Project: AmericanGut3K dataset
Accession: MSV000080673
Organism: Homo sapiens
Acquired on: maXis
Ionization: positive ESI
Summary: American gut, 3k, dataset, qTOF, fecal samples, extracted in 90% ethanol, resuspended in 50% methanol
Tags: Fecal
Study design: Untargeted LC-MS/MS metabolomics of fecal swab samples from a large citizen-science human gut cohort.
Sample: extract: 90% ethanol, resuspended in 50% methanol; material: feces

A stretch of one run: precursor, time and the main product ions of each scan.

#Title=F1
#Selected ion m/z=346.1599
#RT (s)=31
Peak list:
346.157 (87) | 344.138 (36) | 329.143 (10) |
327.168 (11) | 327.116 (11) | 272.125 (10) |
257.119 (14) | 255.111 (20) | 254.115 (100) |
243.134 (17) | 240.098 (16) | 236.097 (11) |
228.139 (11) | 203.104 (11) | 158.079 (20) |
157.058 (16) | 147.075 (17) | 127.032 (12)

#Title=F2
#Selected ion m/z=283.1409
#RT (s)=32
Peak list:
283.139 (100) | 279.701 (4) | 266.134 (9) |
265.127 (33) | 264.118 (4) | 224.090 (5) |
221.144 (4) | 217.057 (3) | 206.082 (5) |
182.080 (3) | 176.119 (7) | 152.057 (13) |
136.078 (3) | 134.096 (23) | 132.099 (8) |
117.057 (4) | 116.051 (5) | 112.088 (7)

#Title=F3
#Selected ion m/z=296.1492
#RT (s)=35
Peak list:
296.147 (100) | 294.078 (4) | 279.141 (5) |
278.144 (5) | 260.128 (6) | 236.187 (4) |
235.180 (7) | 219.085 (6) | 218.101 (8) |
165.094 (4) | 164.091 (6) | 146.082 (4) |
136.074 (7) | 134.085 (4) | 133.064 (6) |
129.070 (7) | 114.099 (4) | 86.063 (5)

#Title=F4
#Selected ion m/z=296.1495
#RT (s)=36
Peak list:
296.149 (100) | 278.143 (5) | 242.116 (5) |
239.095 (4) | 235.183 (6) | 232.131 (6) |
218.111 (4) | 214.121 (4) | 194.120 (4) |
173.085 (5) | 166.071 (8) | 164.091 (6) |
157.058 (4) | 148.074 (4) | 133.066 (9) |
128.069 (4) | 120.083 (6) | 97.075 (4)

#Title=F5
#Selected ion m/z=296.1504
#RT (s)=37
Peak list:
296.148 (100) | 294.135 (4) | 278.137 (5) |
237.084 (3) | 235.176 (3) | 232.131 (4) |
230.112 (5) | 214.122 (4) | 180.066 (3) |
166.068 (4) | 164.096 (6) | 152.057 (6) |
148.109 (4) | 133.064 (6) | 131.079 (5) |
129.070 (4) | 122.068 (5) | 114.100 (4)

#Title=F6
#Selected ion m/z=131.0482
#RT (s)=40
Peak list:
131.050 (18) | 122.021 (4) | 104.848 (4) |
103.053 (100) | 88.012 (4) | 86.096 (13) |
78.997 (6)

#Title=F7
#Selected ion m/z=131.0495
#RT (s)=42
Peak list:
131.048 (33) | 129.060 (4) | 122.017 (4) |
118.975 (6) | 118.014 (6) | 116.020 (6) |
108.994 (5) | 107.023 (5) | 104.061 (11) |
103.053 (100) | 88.010 (4) | 86.097 (16) |
84.959 (6)

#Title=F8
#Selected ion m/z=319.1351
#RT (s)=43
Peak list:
319.132 (100) | 317.177 (17) | 272.118 (10) |
213.155 (11) | 201.126 (23) | 201.084 (23) |
199.141 (44) | 197.132 (11) | 173.127 (22) |
171.120 (14) | 166.084 (12) | 160.078 (25) |
157.133 (15) | 148.061 (22) | 125.086 (10) |
120.080 (26) | 110.061 (15) | 86.093 (11)

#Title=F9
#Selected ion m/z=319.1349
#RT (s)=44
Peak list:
319.134 (100) | 303.132 (10) | 229.116 (8) |
225.123 (8) | 200.110 (12) | 199.143 (14) |
185.089 (8) | 183.071 (8) | 173.128 (20) |
171.109 (9) | 171.039 (10) | 154.043 (9) |
148.056 (16) | 145.067 (9) | 145.050 (9) |
139.110 (16) | 130.088 (9) | 86.095 (13)

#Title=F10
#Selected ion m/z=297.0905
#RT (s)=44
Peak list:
281.113 (34) | 280.115 (100) | 278.099 (31) |
259.120 (36) | 234.116 (90) | 233.100 (31) |
232.095 (98) | 210.035 (33) | 207.131 (37) |
196.097 (37) | 186.095 (38) | 156.079 (28) |
150.054 (28) | 140.068 (39) | 129.061 (28) |
123.090 (35) | 120.077 (45) | 84.956 (32)

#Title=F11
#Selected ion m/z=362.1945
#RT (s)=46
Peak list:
343.147 (82) | 343.089 (52) | 323.664 (49) |
308.122 (84) | 302.140 (82) | 301.128 (100) |
300.121 (70) | 298.105 (69) | 288.123 (53) |
266.102 (56) | 262.098 (90) | 251.098 (49) |
238.107 (55) | 218.050 (62) | 217.112 (52) |
215.129 (51) | 182.060 (78) | 160.085 (52)

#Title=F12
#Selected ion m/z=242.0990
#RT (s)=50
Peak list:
242.097 (100) | 224.941 (12) | 214.191 (12) |
209.115 (13) | 206.044 (37) | 198.072 (19) |
197.133 (20) | 195.110 (10) | 178.056 (19) |
177.008 (14) | 170.050 (11) | 169.033 (11) |
156.076 (11) | 137.059 (12) | 121.063 (10) |
116.073 (10) | 108.045 (40) | 84.046 (11)

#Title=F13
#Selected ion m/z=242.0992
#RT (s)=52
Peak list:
224.060 (14) | 217.009 (9) | 206.042 (100) |
206.007 (9) | 197.129 (22) | 187.137 (9) |
181.090 (10) | 180.060 (12) | 178.045 (21) |
157.084 (16) | 150.039 (10) | 136.073 (10) |
135.046 (10) | 132.043 (9) | 108.045 (33) |
86.091 (13) | 84.047 (14) | 80.048 (9)

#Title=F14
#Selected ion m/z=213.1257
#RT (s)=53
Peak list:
213.124 (14) | 196.126 (8) | 195.123 (100) |
177.106 (8) | 133.086 (18) | 89.059 (13) |
84.959 (5)

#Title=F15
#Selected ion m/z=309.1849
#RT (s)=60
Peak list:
307.129 (64) | 307.074 (51) | 294.163 (58) |
292.014 (57) | 250.039 (53) | 244.097 (64) |
205.066 (66) | 204.052 (51) | 197.066 (51) |
183.096 (58) | 179.007 (51) | 173.084 (49) |
146.022 (53) | 131.065 (74) | 130.085 (100) |
126.056 (51) | 114.055 (77) | 93.065 (49)

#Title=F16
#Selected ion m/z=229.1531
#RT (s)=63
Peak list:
229.154 (100) | 216.064 (6) | 210.078 (3) |
204.975 (5) | 203.018 (3) | 192.011 (4) |
191.081 (4) | 182.117 (12) | 182.032 (4) |
178.948 (3) | 170.029 (3) | 168.941 (4) |
167.011 (5) | 165.098 (4) | 165.085 (4) |
158.994 (4) | 152.074 (4) | 124.040 (4)

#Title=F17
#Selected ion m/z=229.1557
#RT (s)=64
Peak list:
229.153 (100) | 222.036 (5) | 219.156 (5) |
204.067 (5) | 183.153 (5) | 182.116 (8) |
168.100 (4) | 164.111 (6) | 161.098 (5) |
144.903 (6) | 137.019 (5) | 136.114 (6) |
134.060 (5) | 124.038 (6) | 117.074 (4) |
109.074 (5) | 86.102 (7) | 84.083 (6)

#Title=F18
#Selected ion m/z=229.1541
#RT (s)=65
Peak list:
229.156 (100) | 219.018 (6) | 207.070 (6) |
185.102 (13) | 183.146 (11) | 182.114 (6) |
181.950 (6) | 162.055 (8) | 161.040 (9) |
147.117 (5) | 141.024 (5) | 140.989 (5) |
138.061 (10) | 136.053 (6) | 121.064 (13) |
114.967 (6) | 101.061 (6) | 84.045 (7)

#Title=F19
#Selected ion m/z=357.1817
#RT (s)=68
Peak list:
357.177 (100) | 355.228 (10) | 330.074 (9) |
300.065 (11) | 299.769 (8) | 294.101 (7) |
280.139 (8) | 276.164 (8) | 265.132 (30) |
261.138 (14) | 243.092 (9) | 208.082 (7) |
203.006 (7) | 199.182 (9) | 162.103 (11) |
160.059 (9) | 135.049 (7) | 134.094 (8)

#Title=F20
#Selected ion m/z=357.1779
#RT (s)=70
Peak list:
357.174 (100) | 355.151 (36) | 355.110 (11) |
283.070 (8) | 265.129 (28) | 265.035 (8) |
248.099 (12) | 242.090 (10) | 184.216 (9) |
178.092 (9) | 174.059 (9) | 163.057 (10) |
161.071 (8) | 148.070 (9) | 120.081 (14) |
111.043 (8) | 97.083 (10) | 86.099 (8)

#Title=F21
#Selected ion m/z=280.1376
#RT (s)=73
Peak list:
280.139 (32) | 262.109 (14) | 246.882 (10) |
233.095 (8) | 207.127 (10) | 203.091 (9) |
195.022 (8) | 158.057 (10) | 150.030 (12) |
142.085 (11) | 142.033 (10) | 136.074 (100) |
126.935 (14) | 122.072 (23) | 116.072 (65) |
114.053 (21) | 111.053 (13) | 91.053 (9)

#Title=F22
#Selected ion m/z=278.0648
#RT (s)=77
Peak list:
245.134 (10) | 217.089 (16) | 217.062 (17) |
213.114 (11) | 205.066 (9) | 201.108 (11) |
192.098 (16) | 189.021 (10) | 187.053 (11) |
179.069 (13) | 173.080 (10) | 161.104 (10) |
158.061 (9) | 142.048 (10) | 136.075 (100) |
116.071 (57) | 91.053 (24) | 80.104 (13)

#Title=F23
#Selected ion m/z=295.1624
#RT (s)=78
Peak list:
295.163 (100) | 282.141 (11) | 277.211 (8) |
258.000 (10) | 249.248 (14) | 241.131 (9) |
240.118 (8) | 235.110 (9) | 225.120 (8) |
219.066 (17) | 216.892 (7) | 209.043 (7) |
201.052 (10) | 161.093 (9) | 161.069 (13) |
156.127 (10) | 139.091 (11) | 138.127 (8)

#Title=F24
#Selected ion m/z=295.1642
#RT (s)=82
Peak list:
295.168 (100) | 273.158 (11) | 273.084 (11) |
254.033 (15) | 250.047 (12) | 247.982 (9) |
247.105 (11) | 243.039 (9) | 231.112 (11) |
167.073 (13) | 158.047 (10) | 142.063 (10) |
130.086 (15) | 117.074 (10) | 96.043 (13) |
84.080 (12) | 81.070 (8) | 81.030 (11)

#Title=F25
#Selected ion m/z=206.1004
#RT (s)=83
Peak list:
206.101 (3) | 189.075 (13) | 188.071 (100) |
159.090 (6) | 146.060 (41) | 144.078 (6) |
132.079 (5) | 118.064 (10)

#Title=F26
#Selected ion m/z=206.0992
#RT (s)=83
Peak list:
189.073 (9) | 188.070 (100) | 159.092 (8) |
146.060 (27) | 144.080 (6) | 132.079 (3) |
130.065 (3) | 118.065 (9)

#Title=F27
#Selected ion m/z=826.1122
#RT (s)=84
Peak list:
744.072 (7) | 638.660 (7) | 631.029 (6) |
623.019 (8) | 622.030 (100) | 548.102 (8) |
540.012 (11) | 480.852 (6) | 457.925 (6) |
451.539 (6) | 413.992 (7) | 354.167 (9) |
352.948 (6) | 244.921 (7) | 206.103 (7) |
205.096 (25) | 188.071 (23) | 146.060 (6)

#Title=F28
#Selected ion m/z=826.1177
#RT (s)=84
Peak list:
748.118 (6) | 623.030 (30) | 622.030 (100) |
620.116 (5) | 569.020 (6) | 540.001 (8) |
475.988 (6) | 456.999 (5) | 415.925 (6) |
413.963 (6) | 291.004 (6) | 267.932 (5) |
249.057 (5) | 206.093 (6) | 205.099 (30) |
202.973 (5) | 188.070 (37) | 177.057 (5)

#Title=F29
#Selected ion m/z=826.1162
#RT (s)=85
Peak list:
681.796 (5) | 644.006 (6) | 624.019 (7) |
623.023 (9) | 622.026 (100) | 593.104 (4) |
540.070 (4) | 540.006 (17) | 477.993 (5) |
455.993 (5) | 288.139 (5) | 248.916 (6) |
227.954 (4) | 206.107 (4) | 205.098 (16) |
189.078 (4) | 188.072 (27) | 147.065 (5)

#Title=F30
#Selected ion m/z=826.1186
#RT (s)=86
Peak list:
675.561 (4) | 626.621 (4) | 624.038 (8) |
623.037 (20) | 622.028 (100) | 621.900 (4) |
572.217 (6) | 540.000 (6) | 530.093 (4) |
456.102 (5) | 413.990 (5) | 336.954 (4) |
265.939 (4) | 228.993 (4) | 206.100 (9) |
205.098 (47) | 188.072 (17) | 132.081 (4)

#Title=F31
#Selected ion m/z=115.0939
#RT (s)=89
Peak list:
115.093 (100) | 98.067 (27) | 96.083 (40)

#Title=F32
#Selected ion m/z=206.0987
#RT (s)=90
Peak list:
189.075 (13) | 188.070 (100) | 170.060 (7) |
159.091 (6) | 147.063 (4) | 146.060 (30) |
144.081 (9) | 143.073 (4) | 132.080 (5) |
118.065 (8)

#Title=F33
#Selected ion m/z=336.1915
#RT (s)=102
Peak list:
336.189 (100) | 334.186 (16) | 317.155 (7) |
317.052 (9) | 306.102 (8) | 276.126 (11) |
275.101 (8) | 265.044 (13) | 240.127 (9) |
191.121 (14) | 179.077 (8) | 168.079 (9) |
159.109 (10) | 151.095 (9) | 148.099 (7) |
130.072 (8) | 115.033 (8) | 113.056 (8)

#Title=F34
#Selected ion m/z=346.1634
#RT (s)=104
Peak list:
346.162 (100) | 344.181 (12) | 344.116 (10) |
330.093 (7) | 328.131 (9) | 311.112 (6) |
285.128 (11) | 284.126 (13) | 267.128 (8) |
253.112 (6) | 246.109 (7) | 229.116 (18) |
219.033 (7) | 209.177 (8) | 202.132 (10) |
196.064 (20) | 116.071 (16) | 91.054 (9)

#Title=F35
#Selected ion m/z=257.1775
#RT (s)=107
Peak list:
240.150 (10) | 239.149 (100) | 195.121 (3) |
177.112 (4) | 133.085 (24) | 89.059 (32)

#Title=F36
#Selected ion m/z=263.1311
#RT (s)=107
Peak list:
261.131 (100) | 239.149 (3) | 237.040 (4) |
230.096 (4) | 227.082 (3) | 200.064 (5) |
197.071 (3) | 191.053 (4) | 187.068 (3) |
173.095 (5) | 169.123 (4) | 166.021 (3) |
165.093 (3) | 144.078 (5) | 130.091 (4) |
105.072 (5)

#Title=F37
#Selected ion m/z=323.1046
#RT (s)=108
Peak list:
323.108 (16) | 321.143 (28) | 321.105 (22) |
304.122 (18) | 302.088 (12) | 295.105 (21) |
278.098 (19) | 277.095 (100) | 255.046 (13) |
251.082 (39) | 232.293 (16) | 207.049 (16) |
205.098 (16) | 189.049 (14) | 184.073 (12) |
181.037 (15) | 163.029 (13) | 145.019 (19)

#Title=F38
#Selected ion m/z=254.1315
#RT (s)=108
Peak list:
254.129 (3) | 239.149 (100) | 235.117 (4) |
207.120 (20) | 195.125 (4) | 193.103 (4) |
154.084 (4) | 151.093 (6) | 147.064 (3) |
133.085 (37) | 131.068 (11) | 121.084 (19) |
119.069 (3) | 103.073 (3) | 103.038 (15) |
89.060 (48) | 87.045 (5)

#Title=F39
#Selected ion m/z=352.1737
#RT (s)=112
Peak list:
352.177 (100) | 350.171 (13) | 350.097 (10) |
345.153 (7) | 335.293 (6) | 335.135 (10) |
334.134 (8) | 333.122 (7) | 311.662 (7) |
294.112 (7) | 267.044 (6) | 262.117 (10) |
229.089 (6) | 219.158 (7) | 217.080 (6) |
207.111 (7) | 195.125 (10) | 120.057 (6)

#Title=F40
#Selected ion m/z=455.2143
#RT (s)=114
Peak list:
453.223 (15) | 453.180 (24) | 452.223 (12) |
438.195 (19) | 437.201 (68) | 422.214 (11) |
340.145 (10) | 323.148 (19) | 322.139 (53) |
263.099 (11) | 224.078 (27) | 223.071 (100) |
206.119 (10) | 195.078 (41) | 166.053 (15) |
148.116 (11) | 117.075 (13) | 116.070 (23)

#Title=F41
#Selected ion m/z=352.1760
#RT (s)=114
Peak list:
352.176 (100) | 350.133 (5) | 341.996 (7) |
333.151 (10) | 331.128 (5) | 292.084 (5) |
288.150 (6) | 260.038 (6) | 223.107 (5) |
210.035 (5) | 193.098 (4) | 191.119 (10) |
180.114 (5) | 155.046 (6) | 154.076 (4) |
152.070 (5) | 140.071 (4) | 111.082 (5)

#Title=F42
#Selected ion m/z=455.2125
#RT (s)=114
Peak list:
453.200 (16) | 438.201 (15) | 437.202 (30) |
407.122 (12) | 378.191 (10) | 322.136 (50) |
294.144 (21) | 284.985 (10) | 272.143 (11) |
256.130 (10) | 224.076 (16) | 223.071 (100) |
196.087 (18) | 195.076 (95) | 188.072 (19) |
170.061 (13) | 120.046 (15) | 116.069 (30)

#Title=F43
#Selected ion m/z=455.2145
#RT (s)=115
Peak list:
455.211 (19) | 453.147 (10) | 452.170 (11) |
439.171 (8) | 438.205 (14) | 437.204 (60) |
437.128 (9) | 340.142 (9) | 323.149 (18) |
322.137 (54) | 294.149 (15) | 278.149 (9) |
231.096 (10) | 224.081 (12) | 223.070 (100) |
195.077 (71) | 166.049 (14) | 116.069 (21)

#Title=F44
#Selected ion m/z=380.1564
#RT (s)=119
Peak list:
380.157 (100) | 378.159 (12) | 378.117 (19) |
362.187 (11) | 361.105 (14) | 331.215 (14) |
321.103 (50) | 288.087 (11) | 279.061 (18) |
261.090 (15) | 256.020 (15) | 254.116 (11) |
253.029 (10) | 247.136 (15) | 233.101 (14) |
229.116 (30) | 201.099 (11) | 176.121 (11)

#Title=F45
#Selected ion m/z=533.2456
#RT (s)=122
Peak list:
533.244 (100) | 531.195 (15) | 530.202 (12) |
516.238 (14) | 497.222 (13) | 381.166 (11) |
369.201 (15) | 317.129 (11) | 299.123 (22) |
189.124 (37) | 189.087 (15) | 178.082 (16) |
171.073 (17) | 156.099 (19) | 144.118 (11) |
126.091 (57) | 96.045 (11) | 84.078 (22)

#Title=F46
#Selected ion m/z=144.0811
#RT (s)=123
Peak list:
144.078 (100) | 142.067 (9) | 134.056 (17) |
122.019 (16) | 99.111 (14)

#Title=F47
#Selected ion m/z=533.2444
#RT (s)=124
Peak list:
533.249 (100) | 518.234 (12) | 515.237 (21) |
497.227 (15) | 487.267 (18) | 487.234 (14) |
474.210 (11) | 433.153 (11) | 397.136 (12) |
329.086 (14) | 254.125 (11) | 189.123 (62) |
184.056 (11) | 143.073 (13) | 127.097 (14) |
126.087 (24) | 126.053 (11) | 97.031 (11)

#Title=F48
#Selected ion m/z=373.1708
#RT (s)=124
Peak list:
373.172 (100) | 371.169 (15) | 355.185 (8) |
331.141 (8) | 318.133 (10) | 313.091 (6) |
311.159 (6) | 283.142 (34) | 259.130 (6) |
255.147 (7) | 254.170 (7) | 229.025 (6) |
227.190 (7) | 214.160 (7) | 211.078 (6) |
132.067 (6) | 126.089 (5) | 113.073 (7)

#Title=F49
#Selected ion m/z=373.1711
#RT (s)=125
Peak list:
373.171 (100) | 371.193 (10) | 339.004 (5) |
335.161 (4) | 296.157 (4) | 283.143 (19) |
281.133 (6) | 247.930 (5) | 239.148 (10) |
226.065 (4) | 225.106 (5) | 212.106 (5) |
209.102 (4) | 208.098 (6) | 192.028 (5) |
164.843 (4) | 141.052 (5) | 81.031 (6)

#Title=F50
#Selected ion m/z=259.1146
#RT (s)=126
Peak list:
259.114 (100) | 249.095 (10) | 244.138 (11) |
244.054 (10) | 242.115 (16) | 240.125 (10) |
235.147 (10) | 235.039 (12) | 231.027 (10) |
229.903 (12) | 216.104 (14) | 198.086 (12) |
196.087 (12) | 191.028 (11) | 183.067 (11) |
182.121 (10) | 149.063 (11) | 126.044 (12)

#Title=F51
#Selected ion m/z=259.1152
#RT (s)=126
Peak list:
259.113 (100) | 255.133 (7) | 254.152 (8) |
241.035 (8) | 229.171 (8) | 228.107 (14) |
216.094 (9) | 212.965 (11) | 194.104 (9) |
191.053 (8) | 185.117 (9) | 182.895 (15) |
170.067 (7) | 159.113 (10) | 154.085 (8) |
152.004 (9) | 128.065 (8) | 127.095 (7)

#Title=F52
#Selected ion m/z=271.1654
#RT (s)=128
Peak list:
271.164 (100) | 261.112 (7) | 252.133 (8) |
230.079 (6) | 228.112 (10) | 227.082 (8) |
213.066 (6) | 189.115 (6) | 184.113 (6) |
177.082 (6) | 162.035 (11) | 159.025 (7) |
155.030 (6) | 148.062 (8) | 139.066 (6) |
126.097 (8) | 114.065 (6) | 97.024 (6)

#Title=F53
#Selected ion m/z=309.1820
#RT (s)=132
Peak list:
309.183 (100) | 307.203 (17) | 307.161 (12) |
307.117 (6) | 292.170 (5) | 292.102 (7) |
267.098 (5) | 230.129 (5) | 229.111 (5) |
225.122 (5) | 214.143 (8) | 203.042 (5) |
192.113 (6) | 170.101 (4) | 130.083 (5) |
103.038 (11) | 85.065 (10) | 84.081 (11)

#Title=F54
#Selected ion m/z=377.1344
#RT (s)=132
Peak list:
377.133 (42) | 375.171 (15) | 360.115 (16) |
357.168 (16) | 343.100 (29) | 342.101 (62) |
341.117 (19) | 324.088 (37) | 317.112 (100) |
314.101 (17) | 300.087 (72) | 286.120 (17) |
274.104 (35) | 272.093 (34) | 165.053 (15) |
136.039 (15) | 129.099 (17) | 123.042 (15)

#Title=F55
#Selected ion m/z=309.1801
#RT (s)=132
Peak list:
309.182 (100) | 307.198 (14) | 307.165 (10) |
292.138 (7) | 290.111 (6) | 265.123 (12) |
244.096 (6) | 225.118 (9) | 203.060 (8) |
180.104 (6) | 180.071 (5) | 179.113 (5) |
172.102 (7) | 155.978 (5) | 146.027 (6) |
96.044 (8) | 86.098 (9) | 84.080 (13)

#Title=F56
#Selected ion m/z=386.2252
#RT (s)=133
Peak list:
386.227 (100) | 384.213 (15) | 384.179 (10) |
340.220 (15) | 326.775 (9) | 326.167 (10) |
321.134 (7) | 295.163 (13) | 270.124 (11) |
239.108 (12) | 222.082 (10) | 221.131 (11) |
207.096 (8) | 205.096 (9) | 183.149 (7) |
131.048 (7) | 117.072 (7) | 110.069 (14)

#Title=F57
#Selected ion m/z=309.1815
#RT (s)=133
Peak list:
309.178 (100) | 307.194 (13) | 307.152 (13) |
291.121 (10) | 276.697 (8) | 246.180 (8) |
223.135 (9) | 218.092 (9) | 215.148 (13) |
199.093 (9) | 173.090 (8) | 146.029 (11) |
133.097 (8) | 121.072 (9) | 116.070 (8) |
89.059 (8) | 87.042 (10) | 84.083 (9)

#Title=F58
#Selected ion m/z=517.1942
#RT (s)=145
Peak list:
517.196 (14) | 515.294 (14) | 515.247 (19) |
515.207 (13) | 515.163 (13) | 508.198 (13) |
479.221 (15) | 438.243 (22) | 437.236 (100) |
426.282 (15) | 342.145 (14) | 265.132 (15) |
256.119 (20) | 228.133 (15) | 176.108 (14) |
172.090 (13) | 160.087 (13) | 127.083 (16)

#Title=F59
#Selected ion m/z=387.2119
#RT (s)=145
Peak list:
387.214 (100) | 385.253 (4) | 385.194 (6) |
385.141 (5) | 370.194 (3) | 368.176 (3) |
349.184 (3) | 337.173 (4) | 309.172 (4) |
215.093 (3) | 188.106 (5) | 185.089 (3) |
176.104 (3) | 173.127 (3) | 171.093 (3) |
158.065 (3) | 157.061 (11) | 116.070 (4)

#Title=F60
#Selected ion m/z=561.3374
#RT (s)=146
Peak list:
561.338 (100) | 559.284 (3) | 559.195 (3) |
545.213 (4) | 543.331 (5) | 543.243 (3) |
520.202 (3) | 471.162 (4) | 316.074 (3) |
315.147 (3) | 268.156 (3) | 265.143 (3) |
223.109 (3) | 215.123 (3) | 215.062 (3) |
205.093 (3) | 160.054 (3) | 139.876 (3)
